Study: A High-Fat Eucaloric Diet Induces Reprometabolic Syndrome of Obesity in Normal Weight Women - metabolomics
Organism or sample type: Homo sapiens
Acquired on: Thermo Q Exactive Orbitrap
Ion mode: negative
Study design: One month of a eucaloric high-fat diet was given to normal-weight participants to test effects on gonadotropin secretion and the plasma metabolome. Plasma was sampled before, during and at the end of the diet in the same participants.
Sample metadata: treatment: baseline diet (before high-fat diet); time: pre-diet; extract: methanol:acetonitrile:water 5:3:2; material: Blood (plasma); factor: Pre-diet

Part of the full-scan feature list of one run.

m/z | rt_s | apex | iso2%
177.033 | 36 | 1.8e5 | -
187.097 | 36 | 1.7e5 | -
323.963 | 36 | 9.8e4 | -
105.959 | 36 | 8.9e4 | -
112.987 | 36 | 6.1e4 | -
158.081 | 36 | 5.6e4 | -
152.938 | 36 | 4.8e4 | -
176.983 | 36 | 4.4e4 | -
194.045 | 36 | 3.9e5 | -
172.957 | 36 | 3.6e5 | -
194.905 | 36 | 2.0e5 | -
162.893 | 36 | 1.8e5 | -
100.021 | 36 | 1.1e5 | -
74.960 | 36 | 9.3e4 | -
260.999 | 36 | 8.8e4 | -
630.992 | 36 | 4.3e4 | -
173.957 | 36 | 3.1e4 | -
216.853 | 36 | 3.0e4 | -
150.022 | 37 | 1.3e5 | -
383.967 | 37 | 1.2e5 | -
244.998 | 37 | 8.4e4 | -
100.984 | 37 | 7.0e4 | -
154.946 | 37 | 4.1e4 | -
221.060 | 37 | 1.5e5 | -
240.871 | 37 | 4.1e4 | -
121.028 | 37 | 3.6e5 | -
203.020 | 37 | 2.7e5 | -
188.002 | 37 | 1.2e5 | -
411.004 | 37 | 9.8e4 | -
181.965 | 37 | 9.2e4 | -
164.895 | 37 | 6.9e4 | -
230.992 | 37 | 4.1e4 | -
313.113 | 38 | 3.1e5 | -
167.043 | 38 | 3.1e5 | -
146.058 | 38 | 2.2e5 | -
243.039 | 38 | 1.5e5 | -
292.059 | 38 | 1.0e5 | -
79.956 | 38 | 9.8e4 | -
249.021 | 38 | 5.5e4 | -
73.015 | 38 | 5.3e4 | -
125.006 | 38 | 5.1e4 | -
144.029 | 38 | 4.4e4 | -
274.141 | 38 | 4.1e4 | -
148.061 | 38 | 3.5e4 | -
136.990 | 38 | 3.5e4 | -
382.980 | 38 | 2.4e4 | -
311.110 | 38 | 3.8e5 | -
218.997 | 38 | 3.1e5 | -
323.110 | 38 | 2.6e5 | -
120.011 | 38 | 2.2e5 | -
213.049 | 38 | 1.3e5 | -
347.108 | 38 | 1.2e5 | -
114.053 | 38 | 1.0e5 | -
226.057 | 38 | 9.9e4 | -
265.021 | 38 | 8.0e4 | -
342.140 | 38 | 5.6e4 | -
287.086 | 38 | 4.4e4 | -
430.063 | 38 | 4.1e4 | -
242.052 | 38 | 4.1e4 | -
130.050 | 38 | 4.2e5 | -
309.119 | 38 | 3.7e5 | -
269.088 | 38 | 3.4e5 | -
95.012 | 38 | 3.1e5 | -
125.023 | 38 | 2.7e5 | -
247.023 | 38 | 1.6e5 | -
83.012 | 38 | 1.4e5 | -
99.007 | 38 | 1.3e5 | -
72.016 | 38 | 1.3e5 | -
222.062 | 38 | 1.1e5 | -
344.075 | 38 | 8.7e4 | -
97.028 | 38 | 7.3e4 | -
296.099 | 38 | 5.5e4 | -
395.096 | 38 | 5.2e4 | -
488.035 | 38 | 5.1e4 | -
156.027 | 38 | 3.9e4 | -
175.024 | 39 | 3.7e5 | -
117.018 | 39 | 3.4e5 | -
159.029 | 39 | 3.4e5 | -
307.115 | 39 | 2.8e5 | -
193.035 | 39 | 2.4e5 | -
213.017 | 39 | 2.2e5 | -
102.055 | 39 | 2.2e5 | -
304.000 | 39 | 2.1e5 | -
134.060 | 39 | 2.0e5 | -
310.115 | 39 | 2.0e5 | -
357.104 | 39 | 1.9e5 | -
141.018 | 39 | 1.9e5 | -
299.098 | 39 | 1.7e5 | -
237.061 | 39 | 1.7e5 | -
151.060 | 39 | 1.7e5 | -
157.036 | 39 | 1.5e5 | -
282.120 | 39 | 1.4e5 | -
217.048 | 39 | 1.4e5 | -
300.076 | 39 | 1.4e5 | -
285.003 | 39 | 1.1e5 | -
261.059 | 39 | 1.0e5 | -
434.107 | 39 | 9.8e4 | -
355.136 | 39 | 9.6e4 | -
218.067 | 39 | 9.6e4 | -
254.044 | 39 | 8.9e4 | -
201.038 | 39 | 8.7e4 | -
271.067 | 39 | 8.7e4 | -
132.065 | 39 | 8.5e4 | -
296.992 | 39 | 6.7e4 | -
461.086 | 39 | 6.5e4 | -
279.981 | 39 | 6.3e4 | -
316.117 | 39 | 6.2e4 | -
275.018 | 39 | 6.1e4 | -
443.592 | 39 | 6.0e4 | -
353.561 | 39 | 5.7e4 | -
353.061 | 39 | 5.7e4 | -
99.044 | 39 | 5.6e4 | -
253.057 | 39 | 5.4e4 | -
321.081 | 39 | 5.3e4 | -
180.033 | 39 | 5.1e4 | -
327.141 | 39 | 5.1e4 | -
464.057 | 39 | 4.7e4 | -
107.034 | 39 | 4.4e4 | -
261.979 | 39 | 4.0e4 | -
170.043 | 39 | 3.9e4 | -
200.054 | 39 | 3.8e4 | -
186.038 | 39 | 3.6e4 | -
116.045 | 39 | 3.3e4 | -
134.897 | 39 | 3.3e4 | -
98.954 | 39 | 3.1e4 | -
141.003 | 39 | 3.0e4 | -
381.978 | 39 | 2.0e5 | -
381.102 | 39 | 1.1e5 | -
171.077 | 39 | 3.2e4 | -
399.095 | 39 | 2.7e4 | -
206.103 | 40 | 3.0e5 | -
340.161 | 40 | 1.5e5 | -
306.167 | 40 | 1.4e5 | -
366.109 | 40 | 1.1e5 | -
176.092 | 40 | 6.6e4 | -
207.051 | 40 | 4.1e4 | -
199.037 | 40 | 2.7e5 | -
196.074 | 40 | 1.3e5 | -
153.016 | 40 | 1.3e5 | -
142.050 | 40 | 1.1e5 | -
159.893 | 40 | 1.1e5 | -
222.098 | 40 | 9.1e4 | -
227.104 | 40 | 6.0e4 | -
245.028 | 40 | 3.6e4 | -
287.994 | 40 | 3.1e4 | -
151.025 | 40 | 2.0e5 | -
134.027 | 40 | 1.5e5 | -
241.999 | 40 | 1.0e5 | -
137.023 | 40 | 8.9e4 | -
93.033 | 40 | 7.1e4 | -
140.009 | 40 | 7.0e4 | -
153.030 | 40 | 5.3e4 | -
155.070 | 40 | 3.5e4 | -
128.070 | 41 | 3.4e5 | -
283.994 | 41 | 1.9e5 | -
157.086 | 41 | 1.8e5 | -
143.070 | 41 | 1.8e5 | -
159.102 | 41 | 1.5e5 | -
171.102 | 41 | 1.4e5 | -
160.892 | 41 | 1.3e5 | -
202.048 | 41 | 1.0e5 | -
145.086 | 41 | 7.3e4 | -
150.039 | 41 | 6.5e4 | -
283.030 | 41 | 5.6e4 | -
169.086 | 41 | 5.3e4 | -
129.066 | 41 | 4.3e4 | -
101.932 | 41 | 4.3e4 | -
161.099 | 41 | 4.3e4 | -
630.992 | 41 | 3.7e4 | -
162.076 | 41 | 3.0e4 | -
112.998 | 41 | 2.8e4 | -
463.094 | 41 | 2.8e4 | -
139.000 | 41 | 2.7e4 | -
141.055 | 41 | 2.6e4 | -
130.943 | 41 | 4.2e5 | -
100.932 | 41 | 3.7e5 | -
346.011 | 41 | 2.2e5 | -
143.915 | 41 | 2.2e5 | -
116.971 | 41 | 1.1e5 | -
121.030 | 41 | 6.1e4 | -
105.044 | 41 | 6.1e4 | -
171.047 | 41 | 5.3e4 | -
142.995 | 41 | 4.8e4 | -
171.946 | 41 | 4.7e4 | -
134.046 | 41 | 4.0e4 | -
237.015 | 41 | 4.0e4 | -
131.943 | 41 | 3.9e4 | -
79.029 | 41 | 3.7e4 | -
135.055 | 41 | 3.6e4 | -
93.000 | 41 | 3.5e4 | -
159.113 | 41 | 3.4e4 | -
239.023 | 41 | 3.4e4 | -
144.915 | 41 | 3.2e4 | -
236.971 | 41 | 2.7e4 | -
125.071 | 41 | 3.3e4 | -
156.022 | 42 | 5.4e4 | -
99.055 | 42 | 3.4e4 | -
128.971 | 42 | 3.2e4 | -
133.040 | 42 | 2.7e4 | -
153.066 | 42 | 2.4e4 | -
382.956 | 42 | 2.1e4 | -
85.039 | 42 | 2.1e5 | -
321.966 | 42 | 1.5e5 | -
156.894 | 42 | 1.2e5 | -
150.889 | 42 | 1.1e5 | -
160.935 | 42 | 9.9e4 | -
158.892 | 42 | 6.4e4 | -
154.927 | 42 | 4.8e4 | -
323.963 | 42 | 4.4e4 | -
118.968 | 42 | 3.8e4 | -
152.886 | 42 | 3.7e4 | -
178.972 | 42 | 3.2e4 | -
382.980 | 42 | 2.4e4 | -
347.014 | 42 | 2.4e4 | -
255.233 | 42 | 2.4e4 | -
361.959 | 42 | 1.7e4 | -
122.032 | 42 | 1.6e4 | -
344.017 | 42 | 1.6e4 | -
175.062 | 42 | 1.5e4 | -
236.065 | 42 | 1.4e4 | -
108.995 | 42 | 4.2e5 | -
96.976 | 42 | 1.1e5 | -
331.995 | 42 | 8.2e4 | -
92.927 | 42 | 6.7e4 | -
98.965 | 42 | 6.5e4 | -
403.926 | 42 | 6.3e4 | -
111.007 | 42 | 4.3e4 | -
122.024 | 42 | 2.8e4 | -
342.998 | 42 | 2.6e4 | -
236.870 | 42 | 2.4e4 | -
146.024 | 42 | 2.4e4 | -
215.010 | 42 | 2.3e4 | -
330.034 | 42 | 2.3e4 | -
110.071 | 42 | 2.1e4 | -
117.003 | 42 | 1.7e4 | -
126.904 | 42 | 1.6e4 | -
138.986 | 43 | 3.1e4 | -
159.014 | 43 | 1.8e4 | -
176.043 | 43 | 1.2e5 | -
212.020 | 43 | 5.4e4 | -
186.973 | 43 | 5.1e4 | -
118.898 | 43 | 4.2e4 | -
325.982 | 43 | 4.2e4 | -
198.954 | 43 | 4.1e4 | -
383.987 | 43 | 3.3e4 | -
316.890 | 43 | 3.0e4 | -
187.009 | 43 | 2.8e4 | -
369.983 | 43 | 2.3e4 | -
81.044 | 43 | 2.3e4 | -
443.920 | 43 | 2.0e4 | -
351.013 | 43 | 2.0e4 | -
214.017 | 43 | 2.0e4 | -
352.997 | 43 | 1.9e4 | -
134.959 | 43 | 1.8e4 | -
238.913 | 43 | 1.6e4 | -
96.976 | 44 | 1.3e5 | -
148.988 | 44 | 6.5e4 | -
160.061 | 44 | 5.8e4 | -
74.960 | 44 | 5.2e4 | -
196.894 | 44 | 3.9e4 | -
159.938 | 44 | 2.9e4 | -
118.950 | 44 | 2.7e4 | -
88.976 | 44 | 2.1e4 | -
122.966 | 44 | 2.0e4 | -
144.974 | 44 | 2.0e4 | -
142.061 | 44 | 1.8e4 | -
76.957 | 44 | 1.7e4 | -
166.957 | 44 | 1.6e4 | -
168.910 | 45 | 2.7e4 | -
214.939 | 45 | 2.3e4 | -
214.859 | 45 | 2.2e4 | -
180.965 | 45 | 1.5e4 | -
195.905 | 46 | 2.1e5 | -
216.853 | 46 | 2.1e5 | -
192.911 | 46 | 7.0e4 | -
196.902 | 46 | 5.1e4 | -
217.854 | 46 | 4.9e4 | -
222.976 | 46 | 2.6e4 | -
133.922 | 46 | 2.4e4 | -
403.960 | 46 | 2.4e4 | -
461.965 | 46 | 2.0e4 | -
210.900 | 46 | 1.9e4 | -
218.852 | 46 | 1.5e4 | -
132.922 | 46 | 2.1e5 | -
96.976 | 46 | 1.2e5 | -
210.921 | 46 | 2.2e4 | -
200.858 | 47 | 3.1e4 | -
196.910 | 47 | 2.2e4 | -
202.987 | 47 | 1.5e4 | -
100.998 | 47 | 1.3e5 | -
117.931 | 49 | 1.5e4 | -
236.992 | 49 | 1.5e4 | -
168.077 | 49 | 2.8e5 | 8
226.075 | 49 | 3.2e4 | -
196.904 | 49 | 2.4e4 | -
212.090 | 49 | 1.8e4 | -
174.933 | 49 | 1.7e4 | -
294.831 | 50 | 8.4e4 | -
174.886 | 50 | 3.8e4 | -
196.885 | 50 | 2.9e4 | -
177.967 | 50 | 2.9e4 | -
171.040 | 50 | 2.0e4 | -
164.956 | 50 | 2.0e4 | -
230.916 | 50 | 1.9e4 | -
135.030 | 51 | 2.7e4 | -
118.926 | 53 | 2.5e5 | -
186.113 | 53 | 1.3e5 | -
174.946 | 53 | 1.3e5 | -
130.956 | 53 | 4.3e4 | -
154.935 | 53 | 2.6e4 | -
161.913 | 53 | 2.0e4 | -
140.034 | 53 | 2.0e4 | -
161.011 | 53 | 1.7e4 | -
237.871 | 54 | 3.7e4 | -
172.993 | 54 | 2.0e4 | -
212.002 | 54 | 1.6e5 | -
256.846 | 54 | 3.1e4 | -
160.938 | 54 | 1.9e4 | -
132.953 | 56 | 1.7e4 | -
174.055 | 56 | 3.0e4 | -
208.961 | 58 | 2.0e4 | -
158.056 | 58 | 1.7e4 | -
234.898 | 58 | 1.5e4 | -
153.018 | 59 | 1.2e5 | -
131.035 | 60 | 2.0e4 | -
170.056 | 61 | 3.2e4 | -
113.071 | 61 | 2.3e4 | -
159.040 | 61 | 2.2e4 | -
141.029 | 61 | 6.5e4 | -
127.014 | 61 | 4.6e4 | -
107.035 | 61 | 2.9e4 | -
114.030 | 61 | 2.8e4 | -
109.003 | 61 | 2.7e4 | -
80.000 | 61 | 1.8e4 | -
203.001 | 61 | 1.0e5 | -
104.024 | 61 | 3.8e4 | -
180.041 | 62 | 2.1e4 | -
147.067 | 62 | 1.5e4 | -
167.057 | 63 | 1.8e4 | -
208.934 | 63 | 2.2e4 | -
137.054 | 63 | 1.7e4 | -
145.051 | 63 | 2.9e4 | -
93.008 | 64 | 6.0e4 | -
107.043 | 64 | 3.1e4 | -
69.016 | 64 | 2.8e4 | -
94.040 | 64 | 2.1e4 | -
122.966 | 64 | 1.6e4 | -
193.073 | 65 | 2.7e4 | -
163.952 | 65 | 1.6e4 | -
157.051 | 65 | 1.4e4 | -
310.902 | 65 | 2.5e4 | -
160.051 | 65 | 2.1e4 | -
205.073 | 65 | 1.7e4 | -
131.035 | 65 | 1.6e4 | -
221.958 | 66 | 3.2e4 | -
162.030 | 66 | 1.5e4 | -
117.931 | 66 | 1.6e4 | -
115.002 | 67 | 1.4e4 | -
147.044 | 68 | 2.2e4 | -
118.926 | 69 | 2.3e5 | -
194.057 | 69 | 2.1e4 | -
232.059 | 71 | 2.4e4 | -
155.946 | 71 | 2.4e4 | -
242.873 | 71 | 2.0e4 | -
116.961 | 72 | 2.9e4 | -
84.021 | 72 | 2.3e4 | -
260.060 | 72 | 1.9e4 | -
121.003 | 72 | 1.4e4 | -
118.926 | 72 | 2.3e5 | -
90.018 | 72 | 8.1e4 | -
240.871 | 72 | 5.5e4 | -
238.870 | 72 | 4.2e4 | -
117.029 | 72 | 4.0e4 | -
96.983 | 72 | 4.0e4 | -
141.985 | 72 | 3.6e4 | -
234.920 | 72 | 2.9e4 | -
80.024 | 72 | 2.8e4 | -
142.982 | 72 | 2.3e4 | -
157.005 | 72 | 2.2e4 | -
204.063 | 72 | 2.0e4 | -
207.077 | 72 | 1.7e4 | -
292.892 | 72 | 1.6e4 | -
93.000 | 72 | 1.5e4 | -
222.955 | 72 | 1.5e4 | -
144.040 | 72 | 1.5e4 | -
138.030 | 72 | 8.0e4 | -
116.931 | 72 | 4.9e4 | -
239.871 | 72 | 2.7e4 | -
116.933 | 72 | 2.6e4 | -
112.014 | 72 | 2.3e4 | -
167.046 | 72 | 2.0e4 | -
131.035 | 72 | 1.7e4 | -
100.925 | 72 | 1.4e4 | -
156.943 | 73 | 2.2e4 | -
107.049 | 73 | 1.6e4 | -
126.038 | 75 | 1.4e4 | -
100.998 | 75 | 1.6e5 | -
97.003 | 75 | 4.6e4 | -
112.003 | 75 | 4.5e4 | -
118.013 | 75 | 2.3e4 | -
